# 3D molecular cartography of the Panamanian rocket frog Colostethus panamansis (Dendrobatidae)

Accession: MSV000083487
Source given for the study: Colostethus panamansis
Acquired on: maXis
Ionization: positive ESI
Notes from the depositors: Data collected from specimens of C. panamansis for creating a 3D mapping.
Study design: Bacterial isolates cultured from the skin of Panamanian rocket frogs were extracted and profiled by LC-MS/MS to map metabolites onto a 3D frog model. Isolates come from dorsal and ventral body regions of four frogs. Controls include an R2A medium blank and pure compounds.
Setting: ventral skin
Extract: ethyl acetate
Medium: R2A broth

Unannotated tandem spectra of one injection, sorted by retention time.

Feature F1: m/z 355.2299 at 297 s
98.8875=7.82
130.0609=35.50
130.0951=20.75
147.0877=14.75
180.0914=9.14
181.1145=42.16
209.1140=13.51
212.1246=7.99
213.1062=27.44
213.1479=11.53
223.0926=18.62
236.1647=8.57
240.1128=10.54
241.1027=37.65
244.1957=9.39
246.9349=8.15
256.9482=9.31
264.1885=9.23
276.9160=9.97
285.9400=9.31
338.8731=7.82
355.2284=100.00

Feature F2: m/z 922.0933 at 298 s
120.9825=3.58
218.9612=4.61
235.9768=2.98
240.9489=3.10
301.1810=3.10
327.9341=2.66
337.9199=2.86
338.9258=3.06
350.9264=10.89
365.8948=3.58
430.8975=9.81
436.8821=4.29
512.6783=3.38
519.7140=4.13
542.3192=5.16
678.0339=3.54
693.9583=2.98
922.0958=100.00

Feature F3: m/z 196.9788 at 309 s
98.0700=6.32
98.9929=100.00
117.0071=15.55
124.1318=5.69
154.0837=5.55
169.1829=8.68
180.9234=5.35
195.1262=5.69

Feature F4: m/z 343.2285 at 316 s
98.0630=7.40
105.0450=7.63
110.0682=6.61
116.0795=7.63
130.0606=10.54
147.0917=32.81
149.0482=6.53
153.0567=12.19
179.0614=15.50
187.1270=7.32
190.9750=6.53
210.9127=10.39
215.1157=7.79
223.1419=6.69
227.0837=11.02
227.1228=12.19
228.1256=11.49
244.1524=100.00
247.0088=7.40
262.1730=7.00
274.1509=6.92
317.1707=7.71

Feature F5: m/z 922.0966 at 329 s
173.0381=10.47
295.0664=4.42
400.9926=5.30
413.0076=4.92
443.1649=4.54
482.1863=5.93
498.9605=5.55
623.0331=5.17
630.4001=4.67
720.0189=4.98
801.0068=4.79
884.8919=5.49
898.2888=5.11
922.0995=100.00

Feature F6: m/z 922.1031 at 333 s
185.1455=5.42
195.0273=5.65
310.0175=5.57
322.1245=5.27
398.0169=5.50
408.0533=6.34
436.2256=5.73
437.1831=5.27
462.1536=6.49
480.9952=12.52
510.9574=6.03
512.0757=5.19
521.0944=6.11
541.0638=6.95
549.9512=6.18
576.8446=5.95
593.0004=6.57
858.8821=6.87
922.0967=100.00

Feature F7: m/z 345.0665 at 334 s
98.9933=98.05
117.0019=6.05
134.0580=6.88
135.0696=5.55
147.0929=23.90
173.0364=36.40
173.1097=9.24
184.0870=5.86
197.1465=9.88
205.9837=5.55
213.1132=6.63
227.1259=6.44
232.9741=5.42
244.1500=100.00
245.1595=15.93
247.0144=6.25
266.9751=5.93
267.0656=6.12
280.1323=5.93
324.9108=7.84
326.9818=8.16
343.2197=7.20

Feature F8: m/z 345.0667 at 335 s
98.9927=100.00
117.0044=11.45
130.0611=12.51
147.0922=38.33
152.0715=16.35
153.0531=6.29
169.1585=6.82
169.1866=7.41
173.0343=32.76
187.0860=6.55
190.9770=7.54
191.0478=5.16
217.0997=5.29
226.1432=5.69
227.1212=9.07
228.9675=5.10
244.1532=86.28
245.1578=7.41
247.0153=9.13
253.2041=5.16
256.1968=5.23
267.1246=6.29

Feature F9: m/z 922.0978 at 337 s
128.0814=6.73
194.9587=6.60
195.0259=8.28
199.1331=4.98
279.9817=5.45
281.1024=5.85
312.1197=6.73
314.1103=4.85
345.0635=10.97
383.0223=11.17
403.0702=6.12
445.0975=6.52
477.0639=4.98
480.1380=4.85
496.1765=6.06
514.8298=6.80
521.1255=7.87
555.0318=6.26
555.0614=7.14
601.2073=4.85
790.0716=6.19
922.0965=100.00

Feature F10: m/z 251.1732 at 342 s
95.0673=4.14
110.0807=100.00
111.0822=11.13
120.9964=4.40
122.0858=4.27
129.1109=3.15
137.0096=3.45
139.0949=4.14
141.1244=4.44
155.1035=5.31
161.1258=7.72
163.0278=4.57
166.0766=6.82
170.1136=4.18
178.1520=52.25
190.1546=8.24
206.1474=6.77
223.1782=6.43
224.1795=3.41
233.1606=4.92
234.1512=7.07
251.1722=45.65

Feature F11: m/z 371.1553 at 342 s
97.0850=8.59
98.9952=22.74
125.0808=24.11
133.0890=6.84
153.1158=51.27
155.1027=8.06
160.0034=7.45
171.1283=6.77
176.0716=21.75
181.0923=6.62
181.1139=30.81
187.1250=7.38
194.0831=27.91
195.0943=7.68
199.1243=100.00
204.0667=10.19
205.0825=6.62
240.0934=22.44
244.1797=6.77
265.0913=6.69
285.1075=7.76
309.0344=12.40

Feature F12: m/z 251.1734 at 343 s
110.0799=100.00
111.0637=2.49
111.0880=11.38
121.0496=3.09
143.0916=2.68
143.1372=3.74
153.1198=2.68
165.0923=3.02
166.0733=10.07
178.1525=27.34
180.1581=2.90
190.1588=5.68
194.1529=2.78
194.9511=2.49
205.1578=3.46
206.1522=4.86
207.1795=2.46
223.1770=10.29
234.1386=10.38
235.1375=2.99
249.1609=2.46
251.1740=32.84
